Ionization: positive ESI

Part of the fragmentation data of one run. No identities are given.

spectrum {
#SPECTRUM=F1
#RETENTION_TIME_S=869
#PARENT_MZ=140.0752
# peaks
137.8255 ... 78
132.9699 ... 200
127.0842 ... 70
127.0410 ... 244
116.9731 ... 1000
107.0670 ... 226
105.0600 ... 113
96.9944 ... 78
}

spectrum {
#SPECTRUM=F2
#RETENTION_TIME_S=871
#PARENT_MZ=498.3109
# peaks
394.2568 ... 51
393.2449 ... 250
327.2690 ... 32
326.2701 ... 109
314.2779 ... 162
313.3187 ... 33
313.2753 ... 1000
260.0529 ... 110
173.0206 ... 66
155.0069 ... 48
106.0507 ... 87
98.9847 ... 66
88.0388 ... 138
}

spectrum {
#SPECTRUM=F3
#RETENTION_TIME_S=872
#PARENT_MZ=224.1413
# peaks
200.9695 ... 275
184.9855 ... 92
179.9812 ... 98
178.9599 ... 166
177.9582 ... 224
167.9973 ... 169
165.0541 ... 1000
163.0467 ... 146
161.9821 ... 88
161.9684 ... 363
159.9448 ... 102
159.0072 ... 115
156.8315 ... 92
155.9860 ... 180
155.9752 ... 241
149.0306 ... 112
146.9672 ... 92
142.9778 ... 156
140.9504 ... 125
137.9819 ... 88
136.0360 ... 102
130.9494 ... 119
124.0719 ... 105
121.0721 ... 105
121.0620 ... 102
119.9495 ... 119
119.0526 ... 95
116.9738 ... 108
114.9527 ... 169
96.9372 ... 244
94.0708 ... 105
93.0683 ... 200
92.0800 ... 98
91.0534 ... 281
85.9471 ... 108
81.0572 ... 102
}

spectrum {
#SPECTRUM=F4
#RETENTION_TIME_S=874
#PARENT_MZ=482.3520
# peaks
482.3569 ... 33
479.1916 ... 31
465.3130 ... 33
464.3243 ... 75
464.3055 ... 101
421.2913 ... 42
421.2420 ... 33
416.7361 ... 37
416.1756 ... 54
415.8365 ... 33
399.7347 ... 32
365.9707 ... 34
345.8264 ... 31
343.3598 ... 36
342.3649 ... 31
342.3146 ... 101
341.3431 ... 106
341.3062 ... 1000
340.7551 ... 31
314.8158 ... 34
310.3134 ... 157
305.2901 ... 42
302.9195 ... 37
290.0493 ... 33
283.2021 ... 34
277.3130 ... 35
256.2662 ... 31
237.0340 ... 32
216.0612 ... 46
173.0191 ... 68
161.1338 ... 33
149.0269 ... 31
147.0544 ... 35
145.1024 ... 35
121.9665 ... 32
}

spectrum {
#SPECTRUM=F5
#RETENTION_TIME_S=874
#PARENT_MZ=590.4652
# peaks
590.4635 ... 201
575.3796 ... 135
574.4546 ... 135
574.4084 ... 175
574.3894 ... 227
573.4012 ... 1000
567.7197 ... 140
534.7246 ... 227
530.6840 ... 179
529.3674 ... 170
516.9152 ... 140
512.7802 ... 140
447.2748 ... 162
403.2314 ... 135
338.2785 ... 135
325.9455 ... 135
315.1788 ... 249
315.1572 ... 314
301.1371 ... 144
291.2316 ... 249
286.8773 ... 157
270.9816 ... 162
253.1464 ... 135
248.2093 ... 135
247.2019 ... 306
242.9962 ... 148
225.0517 ... 135
221.0416 ... 131
209.9037 ... 144
196.9556 ... 140
192.1408 ... 148
177.1073 ... 166
167.9968 ... 135
160.0900 ... 157
133.0882 ... 144
131.9498 ... 140
}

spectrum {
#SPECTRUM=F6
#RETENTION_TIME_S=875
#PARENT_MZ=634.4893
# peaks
617.4308 ... 1000
617.4154 ... 420
589.3732 ... 312
551.7878 ... 323
550.6772 ... 323
547.8035 ... 323
530.6840 ... 344
511.7458 ... 301
493.7129 ... 301
474.2415 ... 323
454.6754 ... 344
447.1308 ... 376
410.7575 ... 344
402.0027 ... 290
400.7698 ... 290
364.8850 ... 344
362.0745 ... 290
355.2038 ... 290
341.2074 ... 301
337.2207 ... 290
319.2013 ... 301
314.0937 ... 290
295.1581 ... 344
290.8867 ... 290
288.9501 ... 290
283.9471 ... 366
279.2411 ... 333
261.2205 ... 333
234.9035 ... 301
192.0262 ... 355
179.1004 ... 463
177.1053 ... 312
163.1102 ... 333
135.9681 ... 387
133.0847 ... 333
109.1009 ... 301
}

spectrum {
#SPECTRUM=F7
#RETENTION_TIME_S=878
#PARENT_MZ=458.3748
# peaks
442.3330 ... 118
441.3553 ... 68
441.3201 ... 455
441.2974 ... 122
437.8792 ... 50
430.7490 ... 50
414.7370 ... 70
373.8287 ... 51
366.7853 ... 53
335.3315 ... 56
335.2586 ... 55
333.1848 ... 51
333.1597 ... 58
329.8206 ... 78
321.1406 ... 53
316.1831 ... 371
315.1791 ... 1000
295.9134 ... 56
291.2319 ... 147
253.1446 ... 129
253.1293 ... 55
252.1244 ... 66
247.2032 ... 68
244.8826 ... 53
240.1007 ... 50
218.1131 ... 51
209.1160 ... 187
197.1318 ... 50
195.1786 ... 65
165.0921 ... 129
157.9877 ... 50
150.0696 ... 56
133.0851 ... 217
121.0648 ... 268
105.0333 ... 50
85.1019 ... 50
}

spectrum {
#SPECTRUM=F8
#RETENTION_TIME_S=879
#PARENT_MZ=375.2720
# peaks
370.8512 ... 452
356.2519 ... 452
353.8261 ... 435
348.0905 ... 532
346.8178 ... 435
333.2696 ... 565
331.1091 ... 484
329.2679 ... 1000
328.3001 ... 806
328.2573 ... 516
319.2368 ... 452
316.1547 ... 839
315.9604 ... 484
315.1877 ... 855
314.8919 ... 500
309.9619 ... 435
293.8918 ... 548
286.8980 ... 435
278.9265 ... 532
278.8958 ... 500
276.8951 ... 468
267.9811 ... 419
262.8908 ... 419
259.9158 ... 435
233.1939 ... 452
230.0139 ... 484
221.8959 ... 500
211.1498 ... 516
205.1909 ... 419
196.1250 ... 419
195.8764 ... 484
181.0096 ... 452
119.0873 ... 855
119.0509 ... 435
104.9502 ... 516
79.0534 ... 500
}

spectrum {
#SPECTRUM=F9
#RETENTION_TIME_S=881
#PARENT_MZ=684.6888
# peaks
666.6387 ... 389
666.1671 ... 208
649.6172 ... 260
649.2856 ... 188
625.1809 ... 182
582.6436 ... 208
500.0701 ... 208
430.1049 ... 305
419.9767 ... 201
396.1435 ... 221
383.9388 ... 195
359.0319 ... 247
346.9347 ... 188
335.2754 ... 208
312.9634 ... 201
300.3055 ... 363
299.0765 ... 195
299.0647 ... 299
292.2917 ... 591
287.1781 ... 195
285.0393 ... 214
285.0122 ... 311
282.3073 ... 299
282.2809 ... 1000
264.2975 ... 195
264.2701 ... 311
261.1438 ... 208
254.1411 ... 201
240.0296 ... 188
235.0960 ... 234
233.1659 ... 201
232.1665 ... 175
227.1602 ... 175
208.0007 ... 214
180.9869 ... 175
83.0470 ... 188
}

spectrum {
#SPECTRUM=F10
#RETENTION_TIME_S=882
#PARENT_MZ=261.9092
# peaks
256.8859 ... 497
255.9061 ... 154
254.9079 ... 154
253.9040 ... 369
252.9126 ... 181
251.9112 ... 1000
248.0116 ... 201
246.9014 ... 181
246.0843 ... 174
241.9926 ... 195
238.8736 ... 148
233.9028 ... 141
229.8978 ... 168
228.8893 ... 181
228.0100 ... 154
225.1435 ... 174
223.0010 ... 228
220.0232 ... 168
220.0073 ... 188
209.9015 ... 161
204.8905 ... 141
203.8838 ... 168
197.0050 ... 181
193.0267 ... 181
190.0374 ... 201
181.9892 ... 141
175.0030 ... 195
163.1591 ... 174
137.9819 ... 181
135.9713 ... 463
133.9745 ... 221
133.1006 ... 154
127.9641 ... 168
118.0824 ... 188
116.9821 ... 174
115.9644 ... 154
}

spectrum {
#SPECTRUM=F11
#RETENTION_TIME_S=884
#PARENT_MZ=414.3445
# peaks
412.3486 ... 356
411.3566 ... 116
409.0560 ... 120
398.2994 ... 171
397.2922 ... 153
395.3456 ... 105
385.1245 ... 120
348.8932 ... 131
328.8095 ... 142
327.9706 ... 105
327.1129 ... 124
323.8291 ... 109
310.8762 ... 116
309.0651 ... 164
297.9234 ... 135
283.0527 ... 109
272.1588 ... 225
271.1950 ... 193
271.1558 ... 1000
255.9575 ... 105
253.0441 ... 113
251.9186 ... 218
247.1685 ... 124
211.0274 ... 116
209.1525 ... 113
209.1149 ... 178
205.1382 ... 102
190.0015 ... 120
181.9190 ... 105
165.0935 ... 160
135.9682 ... 105
133.0918 ... 102
121.0704 ... 305
115.9628 ... 105
91.0634 ... 116
83.0847 ... 105
}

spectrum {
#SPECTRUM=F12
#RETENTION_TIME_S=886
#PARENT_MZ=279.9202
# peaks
278.2426 ... 59
220.0633 ... 45
219.0531 ... 123
202.0551 ... 30
202.0429 ... 39
201.0475 ... 83
183.0380 ... 50
173.0566 ... 36
167.0317 ... 53
154.0735 ... 38
150.0273 ... 128
149.0623 ... 40
149.0481 ... 55
149.0230 ... 1000
140.0623 ... 38
121.0263 ... 121
}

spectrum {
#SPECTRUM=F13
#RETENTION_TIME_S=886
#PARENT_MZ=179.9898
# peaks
161.1202 ... 107
155.9929 ... 176
152.0621 ... 275
135.9664 ... 221
133.9727 ... 198
119.0484 ... 1000
118.9407 ... 137
117.9444 ... 176
108.9155 ... 61
107.0860 ... 191
102.8826 ... 53
91.0531 ... 198
83.9324 ... 99
72.9856 ... 115
}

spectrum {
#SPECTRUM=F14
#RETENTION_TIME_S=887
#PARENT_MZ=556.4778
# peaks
553.6304 ... 57
543.0735 ... 48
539.4138 ... 130
539.4082 ... 133
506.6851 ... 48
490.7682 ... 48
473.7650 ... 46
472.7725 ... 48
385.0748 ... 91
378.7373 ... 48
373.2281 ... 51
372.2331 ... 354
371.7192 ... 54
371.2621 ... 62
371.2271 ... 1000
298.9473 ... 59
272.2683 ... 52
266.1709 ... 82
265.1668 ... 59
252.2647 ... 71
243.9636 ... 45
236.8903 ... 48
236.1322 ... 46
234.9481 ... 45
223.0673 ... 51
205.0944 ... 54
199.1465 ... 59
187.1426 ... 54
182.0057 ... 49
177.1093 ... 66
153.0908 ... 49
135.1198 ... 45
133.0812 ... 51
131.9657 ... 52
105.0710 ... 49
89.0575 ... 91
}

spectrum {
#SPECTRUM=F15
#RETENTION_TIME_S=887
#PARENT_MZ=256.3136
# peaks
253.9061 ... 497
251.9053 ... 1000
249.9803 ... 153
249.9052 ... 208
247.8621 ... 148
246.0050 ... 175
243.8952 ... 323
240.0965 ... 301
239.1363 ... 137
235.8829 ... 169
233.9236 ... 333
233.9021 ... 678
229.8932 ... 142
226.1553 ... 164
215.8942 ... 142
214.9505 ... 169
211.0942 ... 137
205.1558 ... 180
202.0606 ... 131
201.9235 ... 164
200.0614 ... 148
176.0313 ... 180
173.9839 ... 148
173.9677 ... 131
173.1187 ... 175
167.0873 ... 153
151.9847 ... 131
145.0010 ... 208
144.1708 ... 454
141.0703 ... 137
140.0648 ... 180
131.0721 ... 142
129.9895 ... 175
115.9640 ... 399
101.0831 ... 131
75.9418 ... 180
}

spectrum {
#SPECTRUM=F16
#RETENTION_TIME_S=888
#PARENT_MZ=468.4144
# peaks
466.3967 ... 38
466.3174 ... 35
466.2513 ... 40
451.3647 ... 44
448.2774 ... 40
447.0337 ... 35
425.9409 ... 41
420.9593 ... 38
332.9557 ... 39
315.1786 ... 61
314.0992 ... 40
300.9166 ... 34
292.2658 ... 67
289.1141 ... 36
288.1492 ... 38
284.1761 ... 63
284.1561 ... 39
283.2176 ... 36
283.1924 ... 286
283.1752 ... 1000
283.0991 ... 34
263.1440 ... 43
225.9114 ... 38
221.1344 ... 69
216.1417 ... 44
212.8973 ... 52
189.0047 ... 40
179.1033 ... 36
177.1117 ... 168
175.0638 ... 40
170.9783 ... 41
163.9794 ... 35
158.1532 ... 39
151.9810 ... 34
133.0886 ... 131
89.0774 ... 36
}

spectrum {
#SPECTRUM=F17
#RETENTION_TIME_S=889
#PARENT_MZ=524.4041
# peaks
522.6803 ... 34
522.6382 ... 50
522.6002 ... 1000
522.5597 ... 44
509.3998 ... 45
506.3578 ... 40
497.8326 ... 36
495.8473 ... 56
495.8304 ... 37
414.8209 ... 39
400.7873 ... 37
399.7928 ... 37
327.2057 ... 93
322.8202 ... 37
298.3439 ... 111
270.3163 ... 59
185.0762 ... 30
184.0738 ... 366
125.0015 ... 49
104.1222 ... 39
104.1070 ... 63
}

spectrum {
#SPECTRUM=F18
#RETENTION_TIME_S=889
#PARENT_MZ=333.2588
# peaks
331.2195 ... 310
330.8418 ... 241
330.8223 ... 224
310.8924 ... 216
310.8600 ... 207
309.9053 ... 216
299.2380 ... 302
292.9137 ... 224
288.8802 ... 1000
284.8869 ... 216
277.8665 ... 267
272.0006 ... 250
268.8765 ... 198
258.8606 ... 216
252.9272 ... 207
248.2141 ... 216
248.1418 ... 276
231.9106 ... 405
228.8800 ... 681
220.8846 ... 371
219.8802 ... 233
210.9830 ... 259
186.1784 ... 241
183.1164 ... 241
170.0088 ... 276
140.0685 ... 233
117.9776 ... 207
117.0914 ... 250
113.0552 ... 267
109.0993 ... 276
107.0679 ... 535
103.0534 ... 233
100.0867 ... 241
100.0744 ... 241
97.0999 ... 233
91.0546 ... 241
}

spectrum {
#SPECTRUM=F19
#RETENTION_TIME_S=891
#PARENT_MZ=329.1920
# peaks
327.2318 ... 1000
327.1295 ... 192
326.9301 ... 184
310.2099 ... 192
307.8713 ... 224
304.2185 ... 216
293.2475 ... 408
283.8955 ... 248
281.9592 ... 200
281.9057 ... 408
280.9114 ... 200
269.8991 ... 216
263.8940 ... 504
262.8847 ... 408
243.1752 ... 208
240.9887 ... 216
240.2739 ... 200
237.1024 ... 208
231.8867 ... 224
230.9203 ... 296
230.8911 ... 344
230.8866 ... 504
230.8822 ... 280
219.8643 ... 248
217.1263 ... 224
213.8790 ... 224
213.1208 ... 208
197.1146 ... 176
177.0401 ... 192
173.9718 ... 216
151.1498 ... 224
142.0977 ... 200
130.0890 ... 264
99.0510 ... 232
95.0906 ... 184
90.0596 ... 208
}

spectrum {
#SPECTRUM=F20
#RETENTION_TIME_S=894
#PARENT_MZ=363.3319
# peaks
345.2090 ... 200
343.1670 ... 217
336.8891 ... 417
327.2264 ... 244
320.9870 ... 217
320.2880 ... 200
317.8789 ... 261
312.9120 ... 270
311.9757 ... 209
309.2212 ... 252
305.2714 ... 270
267.0172 ... 252
262.8983 ... 200
258.8926 ... 200
258.1222 ... 270
251.0803 ... 261
251.0435 ... 748
227.0425 ... 226
225.1160 ... 235
217.0067 ... 191
214.2262 ... 200
195.1214 ... 1000
177.1135 ... 217
170.2005 ... 217
169.9649 ... 270
166.9726 ... 217
162.1283 ... 191
151.1009 ... 270
134.0613 ... 270
117.0898 ... 226
107.0844 ... 278
107.0717 ... 244
104.9534 ... 244
95.9494 ... 191
95.0936 ... 235
89.0615 ... 548
}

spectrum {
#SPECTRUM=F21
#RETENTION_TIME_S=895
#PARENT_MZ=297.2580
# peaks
292.9032 ... 596
286.9032 ... 510
279.2359 ... 638
269.2808 ... 510
264.1880 ... 596
261.0869 ... 510
258.9419 ... 702
249.9633 ... 468
244.1478 ... 447
239.8873 ... 489
239.2523 ... 574
235.1688 ... 489
235.0702 ... 468
233.9028 ... 510
230.8947 ... 510
229.1464 ... 1000
228.8953 ... 787
220.8846 ... 447
209.8749 ... 532
173.0945 ... 617
170.1026 ... 426
155.0003 ... 553
153.1287 ... 574
149.1259 ... 574
147.1157 ... 532
136.0646 ... 447
135.9699 ... 723
135.1180 ... 426
133.0865 ... 638
121.0991 ... 532
117.0898 ... 510
114.9462 ... 553
109.0641 ... 404
97.1060 ... 765
95.0876 ... 447
81.0689 ... 978
}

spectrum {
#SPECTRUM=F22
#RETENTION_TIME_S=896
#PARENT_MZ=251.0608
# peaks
248.9261 ... 90
247.9802 ... 112
241.9855 ... 99
234.2260 ... 94
234.0363 ... 112
224.0859 ... 150
215.0268 ... 124
209.1193 ... 116
196.9599 ... 124
196.0607 ... 142
193.0288 ... 86
192.9480 ... 90
191.1003 ... 146
185.0230 ... 99
181.0734 ... 99
179.1054 ... 103
176.0699 ... 112
175.0148 ... 451
171.0804 ... 107
169.0625 ... 425
165.0652 ... 116
157.0520 ... 133
155.0460 ... 82
153.0830 ... 185
153.0689 ... 1000
152.0626 ... 657
145.0637 ... 137
137.0538 ... 82
136.0771 ... 99
132.1029 ... 124
131.0826 ... 90
111.0942 ... 120
111.0265 ... 120
95.0503 ... 90
94.0604 ... 103
78.0440 ... 107
}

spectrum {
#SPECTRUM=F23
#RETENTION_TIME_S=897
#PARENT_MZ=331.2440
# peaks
329.2441 ... 595
329.1759 ... 1000
329.1093 ... 284
326.7281 ... 365
314.2240 ... 365
309.9565 ... 311
309.9026 ... 392
308.8148 ... 392
301.1689 ... 297
289.9137 ... 392
278.8575 ... 473
269.2381 ... 338
267.8984 ... 311
259.8171 ... 392
241.1337 ... 486
230.9086 ... 284
226.1738 ... 311
225.1367 ... 351
225.0356 ... 351
215.8784 ... 338
215.0874 ... 297
171.0844 ... 378
162.0484 ... 459
161.1007 ... 297
160.1229 ... 284
151.0840 ... 324
150.1165 ... 311
150.0359 ... 378
146.0407 ... 297
131.0756 ... 284
127.1170 ... 338
121.9682 ... 297
118.0824 ... 459
102.0551 ... 378
97.0984 ... 432
91.0531 ... 311
}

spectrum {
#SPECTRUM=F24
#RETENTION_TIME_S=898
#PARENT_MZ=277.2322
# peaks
261.8865 ... 35
221.1532 ... 33
219.0556 ... 187
217.1962 ... 34
209.9281 ... 33
209.0852 ... 67
203.1342 ... 45
202.0487 ... 61
201.0488 ... 105
184.0353 ... 40
183.0472 ... 54
183.0346 ... 81
179.1437 ... 71
178.1295 ... 44
173.0505 ... 126
171.0583 ... 43
167.0358 ... 116
152.1320 ... 36
150.0431 ... 64
150.0289 ... 94
149.0792 ... 33
149.0401 ... 158
149.0237 ... 1000
143.0701 ... 34
142.0776 ... 32
141.0085 ... 34
128.0611 ... 32
122.1052 ... 39
121.0788 ... 40
121.0435 ... 32
119.0843 ... 38
107.0860 ... 34
100.9677 ... 33
97.0999 ... 35
95.0846 ... 32
91.0546 ... 32
}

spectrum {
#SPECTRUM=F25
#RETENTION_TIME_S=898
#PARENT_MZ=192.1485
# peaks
190.1260 ... 48
189.0468 ... 43
177.0931 ... 48
176.1207 ... 65
172.0488 ... 80
166.9825 ... 77
166.9627 ... 60
165.1243 ... 71
149.9310 ... 142
141.0201 ... 48
137.0968 ... 68
137.0234 ... 68
135.0445 ... 1000
133.9302 ... 40
133.0829 ... 151
133.0638 ... 335
123.9628 ... 71
121.9662 ... 142
118.0558 ... 82
117.9577 ... 94
108.9044 ... 278
108.0545 ... 91
107.0590 ... 71
107.0499 ... 284
106.9039 ... 65
106.0755 ... 99
106.0603 ... 34
105.0708 ... 847
105.0412 ... 54
104.0613 ... 65
103.0534 ... 111
94.0931 ... 37
90.0451 ... 51
89.0384 ... 131
}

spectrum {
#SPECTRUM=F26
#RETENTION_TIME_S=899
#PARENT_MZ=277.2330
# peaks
275.2266 ... 33
219.0632 ... 215
201.0461 ... 204
199.9791 ... 33
196.1508 ... 33
189.0637 ... 38
183.0253 ... 33
182.1255 ... 34
173.0603 ... 36
173.0442 ... 77
171.0363 ... 36
165.0515 ... 36
162.1302 ... 34
161.1338 ... 50
161.0968 ... 36
158.0281 ... 40
154.0868 ... 40
153.1230 ... 36
153.0737 ... 33
151.1240 ... 49
151.1111 ... 63
149.0477 ... 114
149.0238 ... 1000
147.1170 ... 53
141.0103 ... 33
139.1171 ... 39
133.0194 ... 39
130.0680 ... 40
121.0401 ... 72
113.0128 ... 43
109.1057 ... 65
107.0622 ... 36
97.1030 ... 37
95.0841 ... 103
95.0473 ... 38
91.0526 ... 50
}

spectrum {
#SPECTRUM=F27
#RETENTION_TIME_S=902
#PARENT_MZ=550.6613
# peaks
524.2466 ... 35
511.3927 ... 37
504.1212 ... 36
446.1441 ... 35
436.6852 ... 37
421.8235 ... 47
406.2558 ... 37
384.7311 ... 37
362.2348 ... 47
344.1801 ... 36
323.1519 ... 55
299.3417 ... 131
298.3466 ... 1000
297.2315 ... 36
296.3349 ... 76
296.3275 ... 108
265.1616 ... 47
205.2106 ... 36
184.0872 ... 37
169.0899 ... 35
168.9188 ... 45
162.9714 ... 36
158.0415 ... 36
141.0776 ... 37
133.0847 ... 41
113.1300 ... 35
101.0585 ... 42
89.0623 ... 71
}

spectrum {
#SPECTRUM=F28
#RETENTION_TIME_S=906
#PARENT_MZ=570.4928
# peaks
555.4521 ... 35
554.5163 ... 169
554.4430 ... 45
553.5620 ... 33
553.4730 ... 53
553.4337 ... 179
553.4036 ... 36
536.4903 ... 35
520.8670 ... 45
373.2459 ... 41
372.2338 ... 241
371.2845 ... 65
371.2572 ... 50
371.2320 ... 1000
306.7308 ... 32
282.2841 ... 144
271.2612 ... 37
270.2802 ... 49
265.1560 ... 62
230.1765 ... 34
178.1181 ... 50
177.1130 ... 159
150.0527 ... 36
133.0849 ... 91
97.1005 ... 38
89.0612 ... 141
}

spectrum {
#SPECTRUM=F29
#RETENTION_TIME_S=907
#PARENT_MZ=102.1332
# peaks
98.8911 ... 818
90.0378 ... 818
74.0290 ... 1000
73.9672 ... 545
}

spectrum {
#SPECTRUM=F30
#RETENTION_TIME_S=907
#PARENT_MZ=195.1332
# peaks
176.1169 ... 134
164.0853 ... 51
158.9821 ... 35
153.0510 ... 46
152.0716 ... 66
136.0496 ... 200
136.0360 ... 33
135.0455 ... 1000
134.0649 ... 66
132.0800 ... 44
109.0977 ... 88
107.0504 ... 496
81.0351 ... 70
79.0547 ... 86
}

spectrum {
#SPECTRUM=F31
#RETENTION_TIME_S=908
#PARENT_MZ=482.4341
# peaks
465.3795 ... 168
284.1784 ... 169
283.2350 ... 39
283.2232 ... 53
283.1763 ... 1000
177.1122 ... 163
133.0856 ... 122
89.0603 ... 67
}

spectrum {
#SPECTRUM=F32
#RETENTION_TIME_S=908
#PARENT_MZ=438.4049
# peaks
421.3567 ... 59
240.1515 ... 131
239.1494 ... 1000
177.1121 ... 108
133.0863 ... 144
89.0591 ... 99
}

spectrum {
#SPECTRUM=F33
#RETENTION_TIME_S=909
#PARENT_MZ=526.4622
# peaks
524.6018 ... 115
524.3724 ... 62
523.6027 ... 175
509.4008 ... 133
495.8287 ... 39
337.2827 ... 30
328.2351 ... 34
328.2014 ... 103
327.2535 ... 68
327.2037 ... 1000
221.1379 ... 61
177.1117 ... 64
133.0852 ... 95
89.0598 ... 98
}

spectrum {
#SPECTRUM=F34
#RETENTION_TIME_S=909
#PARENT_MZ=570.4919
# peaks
555.5309 ... 33
555.4257 ... 33
554.5184 ... 174
554.4363 ... 52
553.4312 ... 141
536.5016 ... 63
373.2294 ... 38
372.2283 ... 71
371.2722 ... 56
371.2282 ... 1000
300.2907 ... 75
283.1774 ... 42
282.3083 ... 37
282.2787 ... 122
265.2533 ... 81
264.2736 ... 67
254.2791 ... 49
252.2825 ... 32
177.1136 ... 68
89.0589 ... 88
}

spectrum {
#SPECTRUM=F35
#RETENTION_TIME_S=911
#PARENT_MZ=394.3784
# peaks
377.3286 ... 48
196.1257 ... 129
195.1231 ... 1000
177.1114 ... 119
151.0972 ... 48
133.0863 ... 193
89.0597 ... 154
}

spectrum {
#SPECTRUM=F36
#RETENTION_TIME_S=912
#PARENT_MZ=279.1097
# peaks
250.2539 ... 41
238.0911 ... 51
238.0628 ... 40
221.1304 ... 43
221.1054 ... 53
220.0618 ... 40
219.0955 ... 44
219.0604 ... 473
207.0634 ... 38
203.0497 ... 44
201.0717 ... 48
201.0448 ... 219
190.0775 ... 54
190.0648 ... 41
186.9939 ... 41
184.0374 ... 44
183.0357 ... 44
176.0110 ... 49
174.0566 ... 38
173.0535 ... 71
170.0308 ... 56
159.1481 ... 51
154.0779 ... 176
153.0737 ... 46
151.0652 ... 38
150.0452 ... 49
150.0244 ... 168
149.0942 ... 58
149.0848 ... 40
149.0230 ... 1000
141.0104 ... 92
128.0628 ... 51
121.0392 ... 84
121.0298 ... 185
115.9644 ... 38
95.0011 ... 48
}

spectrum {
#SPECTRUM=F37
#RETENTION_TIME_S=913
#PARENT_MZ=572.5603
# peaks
570.4787 ... 256
570.4596 ... 262
556.5239 ... 228
556.4988 ... 125
555.5504 ... 116
555.5167 ... 638
554.5638 ... 176
554.5140 ... 1000
554.4809 ... 104
553.4293 ... 252
537.5183 ... 139
536.5123 ... 393
536.4861 ... 148
413.2975 ... 108
372.2310 ... 241
371.2347 ... 516
371.2225 ... 634
327.2015 ... 85
314.2773 ... 175
301.2953 ... 89
300.2918 ... 224
283.2793 ... 218
282.3001 ... 241
282.2794 ... 518
272.2772 ... 93
272.2726 ... 135
265.2730 ... 82
265.2549 ... 241
265.1648 ... 97
264.2647 ... 544
254.2851 ... 93
252.2687 ... 89
177.1145 ... 89
140.0685 ... 104
121.1007 ... 118
89.0598 ... 101
}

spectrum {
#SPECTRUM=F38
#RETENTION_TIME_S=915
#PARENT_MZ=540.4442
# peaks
538.4135 ... 392
538.1865 ... 193
523.4348 ... 273
520.5064 ... 341
520.4045 ... 278
495.3917 ... 983
411.3163 ... 170
408.3350 ... 182
375.2300 ... 313
371.3112 ... 170
355.1997 ... 466
353.1613 ... 176
344.9701 ... 193
341.0642 ... 261
328.2103 ... 233
327.2054 ... 727
316.2298 ... 205
302.2816 ... 210
301.2684 ... 290
301.0521 ... 222
264.2776 ... 216
257.2498 ... 1000
249.1335 ... 239
221.1418 ... 176
215.2244 ... 170
206.1122 ... 415
205.1997 ... 170
199.1320 ... 409
178.1163 ... 318
177.1430 ... 318
175.0071 ... 170
133.0865 ... 199
109.0977 ... 205
107.9463 ... 170
89.0673 ... 267
89.0586 ... 170
}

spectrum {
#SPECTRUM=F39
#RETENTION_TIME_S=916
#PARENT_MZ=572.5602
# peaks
570.4674 ... 110
570.4514 ... 95
556.5267 ... 110
555.5166 ... 281
555.4901 ... 82
555.3989 ... 39
554.5724 ... 68
554.5202 ... 1000
554.4485 ... 43
554.4183 ... 46
553.4297 ... 64
537.5023 ... 67
537.3696 ... 43
536.5214 ... 64
536.5032 ... 128
372.2313 ... 115
371.2298 ... 170
371.2157 ... 107
344.2793 ... 46
300.2880 ... 88
283.2896 ... 66
283.2843 ... 65
282.3159 ... 75
282.2819 ... 430
272.2790 ... 50
272.2603 ... 56
270.2878 ... 93
265.2691 ... 154
265.2532 ... 48
264.2921 ... 50
264.2704 ... 330
254.2851 ... 57
252.2697 ... 127
91.0663 ... 40
89.0622 ... 46
89.0110 ... 40
}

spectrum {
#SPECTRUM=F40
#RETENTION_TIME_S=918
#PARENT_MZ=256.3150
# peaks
254.0972 ... 583
241.1218 ... 604
240.1126 ... 583
240.0956 ... 792
237.0129 ... 542
233.8934 ... 750
214.2150 ... 604
213.0247 ... 458
212.1431 ... 750
212.1185 ... 542
209.0175 ... 688
198.1993 ... 500
195.1230 ... 521
194.0937 ... 604
184.8961 ... 479
178.1132 ... 646
173.1147 ... 604
163.1474 ... 563
163.1161 ... 542
159.1192 ... 583
157.0846 ... 521
147.1194 ... 458
145.1025 ... 1000
144.1856 ... 542
144.1753 ... 938
141.0885 ... 563
133.0953 ... 479
131.0844 ... 479
127.1101 ... 458
123.1137 ... 729
111.0458 ... 479
109.0274 ... 667
106.0651 ... 542
97.0984 ... 708
95.0861 ... 646
79.0534 ... 563
}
